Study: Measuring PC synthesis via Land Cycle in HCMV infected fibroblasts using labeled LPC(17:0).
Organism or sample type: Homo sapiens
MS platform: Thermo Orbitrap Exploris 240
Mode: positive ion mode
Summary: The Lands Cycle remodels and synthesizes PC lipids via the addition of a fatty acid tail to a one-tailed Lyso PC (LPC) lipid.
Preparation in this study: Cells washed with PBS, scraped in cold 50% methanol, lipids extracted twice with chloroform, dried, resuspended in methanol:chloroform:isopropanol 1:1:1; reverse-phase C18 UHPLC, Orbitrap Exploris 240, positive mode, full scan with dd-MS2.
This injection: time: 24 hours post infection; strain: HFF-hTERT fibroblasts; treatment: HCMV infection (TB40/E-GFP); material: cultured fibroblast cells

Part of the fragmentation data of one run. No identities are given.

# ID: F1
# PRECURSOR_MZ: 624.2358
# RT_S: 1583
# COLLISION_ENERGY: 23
88.935   962
88.946   948
91.977   874
117.146   880
143.991   988
200.156   885
562.180   999

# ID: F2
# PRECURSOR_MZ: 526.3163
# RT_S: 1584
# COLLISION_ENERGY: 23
73.086   694
103.913   790
234.943   828
327.203   999
344.014   790
378.769   766
440.373   747

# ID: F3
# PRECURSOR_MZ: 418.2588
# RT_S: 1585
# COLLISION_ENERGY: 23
75.913   165
77.071   153
165.146   151
168.045   160
184.049   170
202.078   999
256.765   164
322.938   171
329.959   161
357.394   154

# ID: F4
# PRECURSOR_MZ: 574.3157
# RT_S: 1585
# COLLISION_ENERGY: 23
103.006   152
190.083   172
202.078   999
280.189   155
336.697   188
365.373   182
547.772   162

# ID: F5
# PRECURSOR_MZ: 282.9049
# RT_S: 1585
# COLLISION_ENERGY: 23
109.095   124
202.078   999
278.893   126

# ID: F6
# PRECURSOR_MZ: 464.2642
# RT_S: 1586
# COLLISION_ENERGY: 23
88.061   129
138.978   152
188.869   154
202.078   999
203.084   180
400.958   140

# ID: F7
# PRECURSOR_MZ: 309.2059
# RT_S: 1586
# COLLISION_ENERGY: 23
74.018   141
84.889   128
90.001   128
202.078   999
309.205   310

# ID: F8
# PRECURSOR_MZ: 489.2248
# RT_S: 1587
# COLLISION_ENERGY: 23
64.990   15
70.896   14
71.094   13
75.995   14
86.121   16
100.123   13
124.986   15
143.036   15
226.104   16
228.789   17
228.963   27
468.341   15
489.225   999

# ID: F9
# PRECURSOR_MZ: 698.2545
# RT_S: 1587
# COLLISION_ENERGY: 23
166.911   676
195.940   644
225.043   614
239.096   903
295.105   969
369.122   999
397.105   587

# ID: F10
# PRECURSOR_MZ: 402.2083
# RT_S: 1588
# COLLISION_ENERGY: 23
52.056   499
54.981   501
193.092   443
228.967   999
283.264   508

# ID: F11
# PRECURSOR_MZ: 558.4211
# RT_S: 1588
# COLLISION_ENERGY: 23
114.142   843
130.095   839
133.086   999
423.466   842

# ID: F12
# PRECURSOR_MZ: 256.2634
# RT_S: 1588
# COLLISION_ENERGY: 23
256.263   999

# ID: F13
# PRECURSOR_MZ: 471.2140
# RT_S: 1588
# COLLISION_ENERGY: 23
83.007   42
119.047   46
403.728   45
471.214   999

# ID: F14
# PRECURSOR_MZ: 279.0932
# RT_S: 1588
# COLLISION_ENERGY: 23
70.878   55
89.920   53
101.136   49
279.093   999

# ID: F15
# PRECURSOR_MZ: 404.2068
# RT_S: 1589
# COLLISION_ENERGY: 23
88.978   904
95.898   999
109.994   899
138.830   999

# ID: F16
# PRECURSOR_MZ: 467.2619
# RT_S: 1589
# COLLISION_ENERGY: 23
55.030   585
88.978   675
89.060   999
89.992   608
112.964   565
118.931   600
186.957   721
196.133   622
225.918   714
228.963   951
231.023   590
264.294   657
279.138   538
349.848   625

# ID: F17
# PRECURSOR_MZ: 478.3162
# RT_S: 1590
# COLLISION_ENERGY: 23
65.993   540
74.953   585
228.966   999
315.366   517
332.334   679
406.121   585
456.386   511

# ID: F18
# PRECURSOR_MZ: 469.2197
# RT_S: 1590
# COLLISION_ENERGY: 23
58.038   64
148.170   58
151.865   48
200.823   54
321.896   65
392.377   56
451.176   59
469.220   999

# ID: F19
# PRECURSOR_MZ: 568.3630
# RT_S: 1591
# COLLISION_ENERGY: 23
75.900   766
83.092   769
162.049   812
213.858   748
215.059   719
274.858   999
386.869   831

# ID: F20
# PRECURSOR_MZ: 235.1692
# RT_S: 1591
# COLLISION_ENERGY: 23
135.081   22
235.169   999

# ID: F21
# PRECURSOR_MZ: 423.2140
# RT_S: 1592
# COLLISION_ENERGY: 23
117.985   11
133.086   22
156.117   12
188.891   12
380.694   13
407.421   13
423.214   999

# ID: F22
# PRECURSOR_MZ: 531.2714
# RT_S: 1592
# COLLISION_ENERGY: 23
228.962   47
463.906   39
531.272   999

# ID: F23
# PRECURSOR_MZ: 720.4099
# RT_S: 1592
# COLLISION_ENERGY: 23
89.060   999
272.972   976
287.693   949
329.919   750
546.372   794
635.451   916

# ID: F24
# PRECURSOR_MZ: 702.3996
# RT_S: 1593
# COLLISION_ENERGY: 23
89.060   808
91.072   494
114.049   469
133.086   999
156.977   474
199.785   488
202.090   976
442.360   531

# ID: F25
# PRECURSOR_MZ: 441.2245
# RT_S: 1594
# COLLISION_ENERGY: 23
56.017   11
208.130   13
219.037   10
228.962   15
441.225   999

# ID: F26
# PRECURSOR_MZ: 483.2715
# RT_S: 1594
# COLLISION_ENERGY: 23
89.060   722
133.086   999
178.886   480
228.963   568
238.924   390
247.826   448
249.311   377
321.230   459
327.201   851
367.790   456
467.359   931

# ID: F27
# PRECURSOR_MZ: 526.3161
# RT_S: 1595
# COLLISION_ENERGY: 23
56.005   308
133.086   744
149.843   382
228.964   555
259.108   402
327.201   999
394.200   401
438.025   371

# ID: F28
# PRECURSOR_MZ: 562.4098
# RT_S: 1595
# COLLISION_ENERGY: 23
83.200   809
89.458   971
98.464   877
125.764   784
228.966   999
518.549   905

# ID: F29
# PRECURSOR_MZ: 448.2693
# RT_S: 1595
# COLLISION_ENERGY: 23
112.077   798
198.057   766
298.099   748
430.149   999
438.096   706

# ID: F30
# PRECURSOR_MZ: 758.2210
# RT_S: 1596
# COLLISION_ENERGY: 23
149.045   143
167.055   90
221.085   224
225.043   124
239.096   230
281.051   611
299.062   999
341.019   154
355.070   598
359.028   314
415.036   435
429.089   759
503.108   645
758.221   94

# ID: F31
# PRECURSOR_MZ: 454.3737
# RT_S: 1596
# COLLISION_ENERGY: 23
77.931   574
228.965   999
327.952   536

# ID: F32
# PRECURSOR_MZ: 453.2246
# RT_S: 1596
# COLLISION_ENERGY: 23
89.060   66
115.989   39
227.866   40
321.109   40
395.132   51
453.224   999

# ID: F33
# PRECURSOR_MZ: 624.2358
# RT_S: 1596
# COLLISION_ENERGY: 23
71.005   569
91.001   589
100.016   623
133.933   681
228.961   999
228.974   965
234.955   637
287.898   610
432.399   622

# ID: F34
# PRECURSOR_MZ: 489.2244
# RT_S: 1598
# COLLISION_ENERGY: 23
72.066   18
176.933   16
206.123   17
228.971   20
377.695   17
418.998   23
489.225   999

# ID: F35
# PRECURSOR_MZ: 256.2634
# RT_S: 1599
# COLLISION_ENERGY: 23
256.263   999

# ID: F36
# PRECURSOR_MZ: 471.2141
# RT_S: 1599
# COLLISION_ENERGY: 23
82.133   21
88.166   20
103.312   23
113.162   22
142.429   24
151.959   25
159.625   22
228.961   28
471.214   999

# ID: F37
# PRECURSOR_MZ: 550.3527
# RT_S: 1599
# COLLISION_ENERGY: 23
87.904   585
132.097   649
190.033   618
228.969   999
500.784   594

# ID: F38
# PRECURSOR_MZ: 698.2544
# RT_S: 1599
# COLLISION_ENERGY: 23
73.839   387
87.301   387
90.423   438
103.517   441
162.683   444
234.481   411
295.103   999
332.533   434
488.703   431

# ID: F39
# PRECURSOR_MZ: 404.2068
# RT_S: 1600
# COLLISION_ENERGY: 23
57.049   589
64.068   543
124.864   645
216.928   639
228.968   999
342.993   694
393.101   743

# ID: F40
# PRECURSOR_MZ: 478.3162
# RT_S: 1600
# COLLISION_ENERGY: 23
54.379   842
56.447   863
63.846   821
75.596   999
77.395   814
80.204   752
88.336   861
89.633   843
92.081   963
137.291   848
140.693   936
344.432   878
406.495   923

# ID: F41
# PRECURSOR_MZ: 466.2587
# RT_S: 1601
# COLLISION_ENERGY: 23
62.008   117
202.077   999
228.964   244
321.216   123
339.185   113
363.664   120

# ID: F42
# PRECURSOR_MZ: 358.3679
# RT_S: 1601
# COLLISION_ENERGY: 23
355.006   17
358.368   999

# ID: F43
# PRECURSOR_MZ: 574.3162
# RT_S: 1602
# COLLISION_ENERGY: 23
134.073   136
166.952   120
202.077   999
341.122   119
341.259   129
368.985   120
371.917   128
439.166   122
504.848   149

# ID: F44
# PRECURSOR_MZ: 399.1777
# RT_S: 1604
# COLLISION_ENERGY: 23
65.013   7
69.056   7
88.012   8
116.107   24
134.117   22
199.073   25
228.246   8
228.961   10
254.756   7
299.161   11
337.691   8
380.350   10
381.356   13
399.177   999

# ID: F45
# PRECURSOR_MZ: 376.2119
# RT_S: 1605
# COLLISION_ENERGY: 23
88.978   960
156.202   839
171.877   740
295.002   875
356.818   874
376.211   999

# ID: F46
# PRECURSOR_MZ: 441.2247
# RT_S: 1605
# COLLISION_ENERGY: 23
56.021   12
100.960   11
199.868   11
213.009   11
228.960   18
441.224   999

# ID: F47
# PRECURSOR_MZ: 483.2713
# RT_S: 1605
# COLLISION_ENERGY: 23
59.058   405
63.088   364
86.099   514
89.060   475
133.086   999
228.969   532
246.084   439
283.285   461
467.355   696

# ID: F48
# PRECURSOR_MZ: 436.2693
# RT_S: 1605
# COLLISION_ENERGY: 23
65.049   511
67.019   477
68.035   455
76.063   480
83.074   591
199.166   543
228.967   999
266.256   505
289.054   450
312.175   508
409.307   508

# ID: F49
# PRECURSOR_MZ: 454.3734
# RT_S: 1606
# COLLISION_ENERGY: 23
89.060   695
103.085   461
103.135   557
131.026   529
228.965   525
437.346   999

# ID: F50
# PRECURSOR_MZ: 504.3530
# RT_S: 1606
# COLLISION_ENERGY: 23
58.060   415
61.886   451
76.952   414
86.910   436
121.047   438
139.899   420
228.964   583
244.996   474
292.160   440
299.062   858
345.896   431
366.226   415
416.037   999
467.223   549

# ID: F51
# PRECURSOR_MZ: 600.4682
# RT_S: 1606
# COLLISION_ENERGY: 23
89.060   880
126.958   267
133.086   514
133.867   280
177.112   339
256.063   305
415.107   300
415.253   999
600.475   503

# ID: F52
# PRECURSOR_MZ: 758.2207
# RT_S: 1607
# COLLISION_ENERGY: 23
149.045   94
167.056   107
184.074   95
221.084   210
225.043   55
239.095   159
281.050   442
299.062   999
341.018   128
355.070   471
359.028   345
415.036   428
429.088   555
503.106   611

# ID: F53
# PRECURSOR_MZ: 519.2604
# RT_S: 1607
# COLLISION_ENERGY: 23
202.066   49
228.965   35
255.203   26
299.062   37
519.260   999

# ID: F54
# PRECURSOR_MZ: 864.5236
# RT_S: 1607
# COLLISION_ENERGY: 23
105.070   617
110.057   290
132.121   286
133.086   999
177.112   382
225.128   350
329.188   311
377.874   289
519.266   315
566.988   289
608.072   292
655.588   311
707.817   375
842.410   338

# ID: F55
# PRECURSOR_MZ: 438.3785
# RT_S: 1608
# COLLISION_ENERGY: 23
76.943   939
137.161   795
239.941   999
308.019   851
364.257   826
399.864   946
434.115   938

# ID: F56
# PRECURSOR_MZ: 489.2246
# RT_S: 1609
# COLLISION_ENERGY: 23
202.090   30
433.253   18
483.763   17
489.225   999

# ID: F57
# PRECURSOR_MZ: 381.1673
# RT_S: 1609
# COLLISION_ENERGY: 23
95.983   15
165.118   20
202.066   33
228.970   17
287.014   18
381.167   999

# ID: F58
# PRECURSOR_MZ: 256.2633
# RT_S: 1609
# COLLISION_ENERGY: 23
256.263   999

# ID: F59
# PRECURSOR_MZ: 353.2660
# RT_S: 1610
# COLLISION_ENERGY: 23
64.898   35
173.002   29
353.266   999

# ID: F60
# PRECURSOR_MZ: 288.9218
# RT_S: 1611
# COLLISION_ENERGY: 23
124.112   139
253.187   159
256.263   999
257.268   196

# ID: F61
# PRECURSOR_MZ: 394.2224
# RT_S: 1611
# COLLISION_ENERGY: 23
128.048   900
228.977   999
254.720   911

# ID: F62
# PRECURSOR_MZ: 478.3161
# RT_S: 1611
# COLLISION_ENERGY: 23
101.959   744
103.915   730
114.930   869
228.967   999
430.424   851

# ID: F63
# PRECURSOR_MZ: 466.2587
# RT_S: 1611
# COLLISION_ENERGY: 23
60.952   594
89.977   567
183.983   462
228.971   999
234.890   514
272.754   599
387.199   633

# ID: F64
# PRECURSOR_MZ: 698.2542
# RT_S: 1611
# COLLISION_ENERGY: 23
81.030   408
197.036   470
221.084   468
228.969   528
369.122   999
418.793   474

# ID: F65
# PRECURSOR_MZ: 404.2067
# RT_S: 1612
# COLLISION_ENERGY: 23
106.994   999
166.085   846
247.933   871
258.869   807
404.211   985

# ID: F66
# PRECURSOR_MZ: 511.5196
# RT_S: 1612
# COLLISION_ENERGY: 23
97.886   670
148.909   751
167.136   741
200.897   702
202.089   999
321.226   601

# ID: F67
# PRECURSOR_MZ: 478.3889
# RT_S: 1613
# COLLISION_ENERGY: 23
75.018   873
88.978   946
89.902   866
169.094   999
205.254   965
213.143   971

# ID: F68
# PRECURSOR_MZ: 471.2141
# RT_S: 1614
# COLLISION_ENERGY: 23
59.073   40
62.721   44
62.869   40
75.430   42
87.392   38
92.106   37
104.441   38
106.548   35
140.294   44
196.367   43
222.586   43
263.367   50
277.689   42
471.214   999

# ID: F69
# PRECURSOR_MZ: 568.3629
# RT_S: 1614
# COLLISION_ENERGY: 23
100.969   747
166.005   818
228.970   999
472.162   762

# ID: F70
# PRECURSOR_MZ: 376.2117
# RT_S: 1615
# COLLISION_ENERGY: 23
74.921   521
88.978   655
154.823   491
171.045   491
199.221   459
202.090   999
228.965   672
376.214   632

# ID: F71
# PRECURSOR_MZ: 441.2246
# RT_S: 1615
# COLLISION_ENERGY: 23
81.905   11
228.965   19
441.224   999

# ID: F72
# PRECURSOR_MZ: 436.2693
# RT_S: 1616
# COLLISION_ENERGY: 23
57.025   134
70.091   144
92.994   127
111.898   133
159.834   115
165.837   135
202.077   999
228.963   160

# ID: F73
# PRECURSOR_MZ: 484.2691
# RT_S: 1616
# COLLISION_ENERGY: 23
51.986   71
77.935   86
115.079   74
133.086   173
202.078   551
203.081   120
228.966   100
242.919   84
243.084   85
249.749   68
291.789   74
467.357   133
484.275   999

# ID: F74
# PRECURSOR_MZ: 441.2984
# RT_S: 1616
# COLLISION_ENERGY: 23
51.968   89
61.962   74
201.202   110
223.956   80
363.191   91
441.297   999

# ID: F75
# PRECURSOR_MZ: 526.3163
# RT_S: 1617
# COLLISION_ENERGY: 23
89.060   550
125.149   375
176.971   400
191.074   420
308.853   592
327.201   999
386.181   541

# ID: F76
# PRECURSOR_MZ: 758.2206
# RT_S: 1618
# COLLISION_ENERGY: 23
149.045   92
167.055   83
184.073   86
221.085   147
225.043   80
239.095   169
281.051   281
299.062   999
341.018   107
355.069   386
359.028   329
415.037   324
429.088   476
503.107   396

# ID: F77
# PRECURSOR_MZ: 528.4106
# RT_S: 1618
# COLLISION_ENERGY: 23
89.060   779
133.086   999
187.130   429
228.965   481
325.392   473
511.384   772

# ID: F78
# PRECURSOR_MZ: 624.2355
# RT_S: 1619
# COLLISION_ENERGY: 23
123.832   467
125.051   467
202.089   999
330.311   483
331.205   537
504.076   437

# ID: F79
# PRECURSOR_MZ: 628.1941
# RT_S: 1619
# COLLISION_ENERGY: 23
76.903   495
107.884   523
140.917   456
202.090   999
237.805   481
250.999   520
314.179   508
370.112   519
374.950   460
477.227   465
504.746   541
599.277   479
603.248   463
609.057   483

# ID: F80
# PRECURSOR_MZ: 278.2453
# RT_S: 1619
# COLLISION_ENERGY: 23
62.969   32
69.946   36
124.993   30
135.080   34
202.090   60
228.971   33
266.224   35
278.245   999

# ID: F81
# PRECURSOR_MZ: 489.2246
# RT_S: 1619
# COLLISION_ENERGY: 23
54.977   13
70.069   13
74.903   15
88.978   18
228.962   23
262.192   15
367.903   15
400.984   20
489.225   999

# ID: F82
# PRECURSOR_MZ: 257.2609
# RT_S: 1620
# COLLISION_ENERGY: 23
256.264   10
257.267   999

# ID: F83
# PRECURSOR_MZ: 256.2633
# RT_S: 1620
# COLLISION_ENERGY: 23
256.263   999

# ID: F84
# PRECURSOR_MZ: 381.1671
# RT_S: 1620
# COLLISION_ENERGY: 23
67.992   15
92.028   14
202.090   32
228.962   32
232.163   14
381.167   999

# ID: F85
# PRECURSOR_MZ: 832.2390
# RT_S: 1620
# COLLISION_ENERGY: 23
107.967   87
153.119   65
173.918   68
202.089   129
221.084   143
228.967   83
239.095   169
281.051   177
299.061   346
355.070   999
359.029   144
415.038   121
429.090   104
775.488   67

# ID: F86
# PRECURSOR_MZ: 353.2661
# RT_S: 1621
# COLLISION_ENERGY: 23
192.940   14
228.968   29
253.912   14
267.058   15
353.266   999

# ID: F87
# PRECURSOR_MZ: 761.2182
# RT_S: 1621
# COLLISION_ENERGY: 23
80.948   150
118.887   91
184.073   999
282.053   149
299.061   113
300.061   203
356.071   93
357.065   94
361.026   104
417.039   102
432.086   107
505.105   91
506.105   121
597.893   112

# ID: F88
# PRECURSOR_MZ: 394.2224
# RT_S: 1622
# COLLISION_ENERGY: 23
50.838   860
51.340   936
51.924   836
61.451   813
65.759   858
88.978   934
89.368   999
98.851   903
106.432   899
166.540   746

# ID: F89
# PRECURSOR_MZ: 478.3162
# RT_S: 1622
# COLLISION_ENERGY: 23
60.001   899
65.947   992
74.886   900
102.977   922
173.845   850
245.071   992
252.913   894
279.141   999
449.243   945

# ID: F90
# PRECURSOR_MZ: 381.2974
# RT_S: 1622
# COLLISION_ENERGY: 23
91.891   44
117.980   39
277.880   48
303.817   44
381.298   999

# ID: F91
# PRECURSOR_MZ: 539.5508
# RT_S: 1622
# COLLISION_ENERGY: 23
92.062   514
186.084   530
198.090   517
202.090   999
228.967   577
282.872   475
377.296   512
